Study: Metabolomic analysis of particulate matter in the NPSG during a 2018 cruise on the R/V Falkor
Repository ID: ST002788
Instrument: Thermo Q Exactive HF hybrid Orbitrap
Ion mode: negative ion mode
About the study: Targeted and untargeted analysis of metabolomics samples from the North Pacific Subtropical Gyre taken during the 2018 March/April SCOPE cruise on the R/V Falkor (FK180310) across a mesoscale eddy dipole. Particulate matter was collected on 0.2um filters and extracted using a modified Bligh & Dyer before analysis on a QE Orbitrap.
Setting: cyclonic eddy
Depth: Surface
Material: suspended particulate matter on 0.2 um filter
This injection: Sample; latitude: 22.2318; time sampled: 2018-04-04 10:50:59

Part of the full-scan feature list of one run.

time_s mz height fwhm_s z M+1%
1219 123.019 2.2e5 13 - -
1219 699.774 2.1e5 11 - -
1220 418.356 1.3e5 6 - -
1220 180.931 1.3e5 6 - -
1220 556.806 5.6e5 34 - -
1220 443.355 4.0e5 43 - -
1220 198.078 2.6e5 9 - -
1220 138.066 2.6e5 20 - -
1220 140.045 2.0e5 11 - -
1220 61.009 1.9e5 15 - -
1220 61.037 1.6e5 12 - -
1220 525.833 1.4e5 7 - -
1221 108.019 5.7e5 11 - -
1221 96.008 2.7e5 7 - -
1221 114.019 2.4e5 28 - -
1221 190.073 2.0e5 7 - -
1222 576.801 3.7e5 16 - -
1222 630.796 1.4e5 11 - -
1222 342.884 1.2e5 8 - -
1223 161.046 3.6e5 10 - -
1223 463.849 3.4e5 25 - -
1223 69.008 2.7e5 12 - -
1223 166.061 2.7e5 8 - -
1223 152.046 2.6e5 12 - -
1223 113.035 2.3e5 25 - -
1223 110.043 2.2e5 10 - -
1223 293.920 2.1e5 23 - -
1223 138.030 1.9e5 12 - -
1223 158.046 1.7e5 6 - -
1223 173.082 1.7e5 12 - -
1223 139.050 1.7e5 10 - -
1223 161.082 1.5e5 9 - -
1224 549.819 3.1e5 15 - -
1224 841.709 2.9e5 11 - -
1224 187.062 2.7e5 13 - -
1224 663.774 2.4e5 9 - -
1224 82.974 2.4e5 55 - -
1224 315.902 2.2e5 8 - -
1224 61.027 2.2e5 6 - -
1224 897.704 1.4e5 11 - -
1225 503.824 6.4e5 31 - -
1225 304.902 3.4e5 6 - -
1225 60.957 3.0e5 118 - -
1225 629.780 2.5e5 25 - -
1225 482.872 2.2e5 32 - -
1225 95.985 2.1e5 33 - -
1225 274.926 2.1e5 13 - -
1226 60.870 6.4e5 13 - -
1226 90.009 5.4e5 9 - -
1226 93.008 5.3e5 11 - -
1226 133.051 4.9e5 12 - -
1226 171.067 4.8e5 14 - -
1226 133.040 3.6e5 7 - -
1226 146.035 3.3e5 7 - -
1226 119.024 3.2e5 28 - -
1226 164.046 2.7e5 23 - -
1226 454.853 2.6e5 20 - -
1226 172.062 2.6e5 13 - -
1226 91.021 2.6e5 53 - -
1226 323.899 2.4e5 14 - -
1226 150.030 2.4e5 8 - -
1226 527.330 2.1e5 4 - -
1226 825.228 2.0e5 12 - -
1226 135.055 1.9e5 11 - -
1227 175.062 4.8e5 12 - -
1227 186.078 3.4e5 34 - -
1227 116.024 2.8e5 20 - -
1227 735.747 2.7e5 11 - -
1227 794.730 1.8e5 11 - -
1227 60.974 1.5e5 5 - -
1228 138.940 5.6e5 43 - -
1228 61.027 2.8e5 23 - -
1228 363.895 1.5e5 4 - -
1228 185.975 1.4e5 21 - -
1228 418.841 3.2e5 61 - -
1229 356.375 4.3e5 28 - -
1229 101.060 2.3e5 15 - -
1229 351.874 2.3e5 10 - -
1229 810.730 1.9e5 13 - -
1229 335.398 1.5e5 6 - -
1230 206.911 2.3e5 40 - -
1230 340.910 2.3e5 7 - -
1230 225.968 2.0e5 17 - -
1230 369.386 1.7e5 14 - -
1230 108.006 1.5e5 5 - -
1231 208.953 2.3e5 6 - -
1231 180.932 2.1e5 4 - -
1232 432.816 2.3e5 17 - -
1232 492.837 2.2e5 14 - -
1232 568.304 1.7e5 10 - -
1233 668.764 3.9e5 29 - -
1233 606.786 3.4e5 20 - -
1233 246.904 2.9e5 51 - -
1233 692.782 2.3e5 17 - -
1233 524.806 2.2e5 12 - -
1233 456.858 1.5e5 12 - -
1235 164.977 1.8e5 9 - -
1236 160.949 6.6e5 72 - -
1236 674.268 3.9e5 12 - -
1236 168.961 3.3e5 58 - -
1236 822.755 3.0e5 5 - -
1236 526.845 6.0e5 4 - -
1236 496.337 5.5e5 7 2 68
1236 470.837 4.4e5 18 - -
1236 288.896 4.1e5 59 - -
1236 185.975 2.6e5 11 - -
1236 342.883 2.5e5 5 - -
1236 780.234 2.3e5 5 - -
1236 641.781 2.2e5 23 - -
1236 878.712 2.0e5 8 - -
1236 241.922 1.8e5 5 - -
1237 190.943 5.0e5 65 - -
1237 439.855 3.1e5 18 - -
1237 688.765 3.0e5 5 - -
1237 314.917 2.5e5 64 - -
1237 845.726 2.4e5 9 - -
1237 353.896 1.6e5 15 - -
1237 157.015 1.4e5 5 - -
1238 182.931 6.0e5 35 - -
1238 516.333 3.8e5 50 - -
1238 492.838 2.0e5 16 - -
1238 99.005 1.5e5 11 - -
1239 139.975 2.8e5 45 - -
1239 716.756 1.6e5 6 - -
1240 167.960 4.8e5 28 - -
1240 523.819 4.5e5 28 - -
1240 708.269 2.3e5 8 - -
1240 73.028 2.3e5 19 - -
1240 576.822 2.2e5 7 - -
1240 311.882 2.1e5 34 - -
1241 674.772 4.5e5 28 - -
1241 312.893 2.1e5 44 - -
1241 800.730 2.1e5 5 - -
1241 457.839 1.9e5 12 - -
1241 610.291 1.7e5 8 - -
1241 588.302 1.6e5 4 - -
1242 409.357 5.9e5 30 - -
1242 123.970 3.5e5 94 - -
1242 630.834 3.0e5 48 - -
1242 759.408 2.7e5 9 - -
1242 873.378 1.9e5 7 - -
1242 584.807 1.6e5 9 - -
1243 302.891 3.8e5 53 - -
1243 325.904 2.4e5 21 - -
1243 713.785 2.3e5 7 - -
1243 676.111 1.9e5 6 - -
1244 516.832 4.4e5 39 - -
1244 312.876 3.5e5 30 - -
1244 504.860 3.1e5 13 - -
1244 454.853 2.8e5 13 - -
1244 569.814 2.2e5 20 - -
1244 732.428 2.2e5 13 - -
1244 524.869 2.1e5 18 - -
1244 116.958 5.1e5 72 - -
1244 768.737 3.9e5 17 - -
1244 694.765 3.2e5 11 - -
1244 297.923 2.6e5 4 - -
1244 69.008 2.6e5 19 - -
1244 108.006 1.5e5 7 - -
1245 852.712 6.0e5 14 - -
1245 356.873 4.2e5 34 - -
1245 651.783 3.9e5 13 - -
1245 683.816 3.5e5 26 - -
1245 800.772 2.7e5 12 - -
1245 273.925 2.6e5 62 - -
1246 886.723 3.1e5 9 - -
1246 569.314 3.0e5 15 - -
1246 363.860 2.8e5 36 - -
1246 114.935 2.6e5 37 - -
1246 74.961 2.4e5 11 - -
1246 432.370 1.8e5 6 - -
1247 725.808 3.2e5 7 - -
1247 629.804 2.9e5 12 - -
1247 830.732 2.8e5 4 - -
1247 116.024 2.5e5 19 - -
1247 157.123 2.4e5 19 - -
1247 96.008 2.2e5 25 - -
1247 190.073 2.0e5 13 - -
1248 107.024 5.4e5 20 - -
1248 108.019 4.8e5 4 - -
1248 149.046 4.4e5 10 - -
1248 284.898 4.3e5 66 - -
1248 711.432 2.1e5 21 - -
1248 629.778 2.1e5 12 - -
1249 157.051 6.2e5 11 - -
1249 160.051 2.9e5 5 - -
1249 243.919 2.4e5 13 - -
1249 161.046 2.3e5 20 - -
1249 114.018 1.7e5 6 - -
1249 96.056 1.5e5 6 - -
1250 90.009 4.7e5 13 - -
1250 737.419 4.5e5 9 - -
1250 376.882 3.1e5 16 - -
1250 767.749 3.1e5 13 - -
1250 534.816 3.0e5 22 - -
1250 576.801 2.9e5 19 - -
1250 133.040 2.8e5 21 - -
1250 342.883 2.7e5 7 - -
1250 538.334 2.2e5 9 - -
1250 274.926 1.9e5 5 - -
1251 644.298 3.4e5 12 - -
1251 227.347 3.2e5 6 - -
1252 621.286 3.9e5 16 - -
1252 439.856 3.1e5 19 - -
1252 760.086 1.9e5 6 - -
1252 156.954 1.7e5 7 - -
1252 799.728 6.5e5 17 - -
1252 369.386 3.2e5 38 - -
1252 671.794 2.7e5 19 - -
1252 293.920 2.1e5 12 - -
1253 817.395 2.5e5 4 - -
1253 708.767 2.0e5 9 - -
1253 538.834 1.9e5 11 - -
1254 376.869 4.7e5 6 - -
1254 822.754 3.8e5 12 - -
1254 219.175 2.5e5 22 - -
1254 641.282 2.0e5 9 - -
1254 80.916 1.8e5 23 - -
1254 110.043 1.6e5 8 - -
1255 187.062 2.4e5 11 - -
1255 73.028 2.2e5 19 - -
1255 576.822 2.1e5 10 - -
1255 692.782 2.0e5 11 - -
1255 81.990 1.6e5 4 - -
1255 660.804 1.5e5 4 - -
1256 162.067 4.1e5 12 - -
1256 119.024 3.2e5 19 - -
1256 164.046 2.8e5 8 - -
1256 311.882 2.4e5 11 - -
1256 99.019 2.3e5 20 - -
1257 237.932 2.8e5 48 - -
1257 181.958 2.0e5 19 - -
1258 482.872 2.9e5 47 - -
1258 101.034 1.9e5 8 - -
1258 843.382 1.9e5 10 - -
1258 523.839 1.5e5 7 - -
1259 754.752 3.1e5 9 - -
1259 676.111 2.5e5 12 - -
1259 61.009 2.2e5 7 - -
1259 777.754 2.1e5 11 - -
1260 724.087 4.3e5 24 - -
1260 352.865 2.1e5 34 - -
1260 653.794 2.0e5 7 - -
1260 95.985 1.6e5 8 - -
1260 568.304 2.5e5 30 - -
1260 622.319 2.4e5 7 - -
1260 354.892 2.4e5 12 - -
1260 91.021 2.4e5 21 - -
1260 803.405 2.2e5 9 - -
1260 187.955 2.1e5 11 - -
1261 715.756 4.7e5 11 1 61
1261 689.451 4.1e5 8 - -
1261 727.754 3.5e5 11 - -
1261 246.942 3.5e5 60 - -
1261 702.099 3.0e5 9 - -
1261 886.724 3.0e5 9 - -
1261 810.731 2.9e5 14 - -
1261 383.857 2.3e5 5 - -
1262 61.017 4.1e5 11 - -
1262 272.901 2.5e5 5 - -
1263 108.019 5.0e5 4 - -
1263 76.987 4.2e5 11 - -
1263 674.269 3.6e5 25 - -
1263 173.046 3.4e5 33 - -
1263 111.019 3.0e5 11 - -
1263 113.034 2.7e5 11 - -
1263 314.917 2.7e5 9 - -
1264 214.071 4.1e5 19 - -
1265 269.959 6.2e5 99 - -
1265 270.942 5.2e5 43 - -
1265 694.267 3.6e5 12 - -
1265 789.740 2.9e5 11 - -
1265 719.431 2.8e5 7 - -
1265 803.745 2.7e5 30 - -
1265 198.078 2.5e5 12 - -
1265 614.301 2.3e5 11 - -
1265 717.291 2.1e5 9 - -
1266 203.986 4.7e5 67 - -
1266 486.855 3.4e5 57 - -
1266 315.902 3.2e5 37 - -
1267 309.951 6.6e5 86 - -
1267 710.118 4.5e5 9 - -
1267 463.850 4.2e5 4 - -
1267 102.989 4.0e5 19 - -
1267 653.794 3.0e5 7 - -
1267 671.793 2.8e5 8 - -
1267 630.834 2.3e5 9 - -
1267 61.036 2.2e5 25 - -
1267 750.263 3.5e5 11 - -
1267 527.831 3.2e5 19 - -
1267 408.884 2.3e5 18 - -
1267 757.748 2.1e5 15 - -
1267 172.062 2.0e5 10 - -
1268 602.305 5.9e5 8 2 63
1268 674.770 4.6e5 9 - -
1268 576.823 3.3e5 5 - -
1268 359.892 3.0e5 32 - -
1268 74.961 2.3e5 16 - -
1268 186.972 1.9e5 5 - -
1268 782.411 1.6e5 6 - -
1269 646.791 6.1e5 29 - -
1269 727.753 5.3e5 17 - -
1269 641.825 3.8e5 7 - -
1269 402.373 3.6e5 49 - -
1269 349.884 3.6e5 18 - -
1269 161.046 3.3e5 11 - -
1269 69.008 3.3e5 16 - -
1269 177.946 3.1e5 17 - -
1269 825.060 3.1e5 14 - -
1269 664.309 3.0e5 22 - -
1269 820.779 2.9e5 8 - -
1269 99.019 2.8e5 16 - -
1269 507.334 2.8e5 11 - -
1269 89.013 2.3e5 7 - -
1269 94.029 2.1e5 6 - -
1269 653.316 1.8e5 5 - -
1270 376.907 5.6e5 37 - -
1270 61.115 5.4e5 10 - -
1270 315.402 4.9e5 29 - -
1270 761.253 4.1e5 35 - -
1270 641.781 3.3e5 15 - -
1270 449.861 3.0e5 14 - -
1270 790.075 3.0e5 7 - -
1270 732.762 2.8e5 5 - -
1270 116.024 2.8e5 6 - -
1270 96.008 2.7e5 13 - -
1270 152.046 2.7e5 6 - -
1270 805.737 2.4e5 7 - -
1270 139.050 2.3e5 9 - -
1270 738.446 2.2e5 9 - -
1270 606.788 2.2e5 7 - -
1270 780.232 2.2e5 7 - -
1271 803.069 4.7e5 11 - -
1271 886.726 4.0e5 4 - -
1271 717.447 4.0e5 23 - -
1271 737.418 3.6e5 17 - -
1271 730.785 3.6e5 27 - -
1271 569.314 3.5e5 5 - -
1271 878.710 3.4e5 34 - -
1271 651.784 3.2e5 19 - -
1271 838.393 2.8e5 27 - -
1271 803.245 2.7e5 7 - -
1271 187.062 2.4e5 4 - -
1271 340.910 2.2e5 20 - -
1271 225.968 1.9e5 20 - -
1272 270.929 6.3e5 59 - -
1272 376.371 4.2e5 19 - -
1272 727.251 3.4e5 30 - -
1272 410.867 3.1e5 12 - -
1272 297.923 2.7e5 13 - -
1272 312.876 2.4e5 8 - -
1272 830.737 2.3e5 11 - -
1272 838.725 2.0e5 4 - -
1273 508.835 6.3e5 18 - -
1273 800.731 2.3e5 13 - -
1274 313.918 3.3e5 35 - -
1274 622.819 2.9e5 25 - -
1274 187.955 2.8e5 26 - -
1274 538.835 2.2e5 11 - -
1274 761.752 2.1e5 10 - -
1275 80.916 1.8e5 7 - -
1275 115.039 2.1e5 9 - -
1275 81.014 1.9e5 7 - -
1276 644.300 4.6e5 22 - -
1276 409.855 4.6e5 19 - -
1276 655.789 4.4e5 18 - -
1276 811.763 4.2e5 10 - -
1276 527.330 3.9e5 24 - -
1276 523.819 3.0e5 17 - -
1276 873.713 2.8e5 5 - -
1276 286.891 2.5e5 23 - -
1276 211.953 2.3e5 4 - -
1276 202.073 2.2e5 11 - -
1276 258.943 1.9e5 5 - -
1277 676.112 4.7e5 18 - -
1277 694.767 4.2e5 34 - -
1277 538.334 4.0e5 15 - -
1277 692.782 3.4e5 29 - -
1277 704.107 3.3e5 27 - -
1277 697.443 3.1e5 8 - -
1277 185.971 2.7e5 56 - -
1277 114.019 2.2e5 19 - -
1278 795.403 2.2e5 16 - -
1279 580.813 6.5e5 28 - -
1279 817.397 6.3e5 9 - -
1279 420.878 5.9e5 17 - -
1279 204.970 4.8e5 64 - -
1279 873.379 4.8e5 16 - -
1279 683.815 4.1e5 19 - -
1279 112.985 3.8e5 51 - -
1279 739.429 3.3e5 16 - -
1279 747.748 2.9e5 33 - -
1279 810.731 2.7e5 11 - -
1279 561.321 2.4e5 29 - -
1279 830.052 2.0e5 4 - -
1279 91.021 1.8e5 8 - -
1280 682.125 6.4e5 12 - -
1280 689.449 5.9e5 4 - -
1280 337.390 3.2e5 19 - -
1280 335.398 3.2e5 8 - -
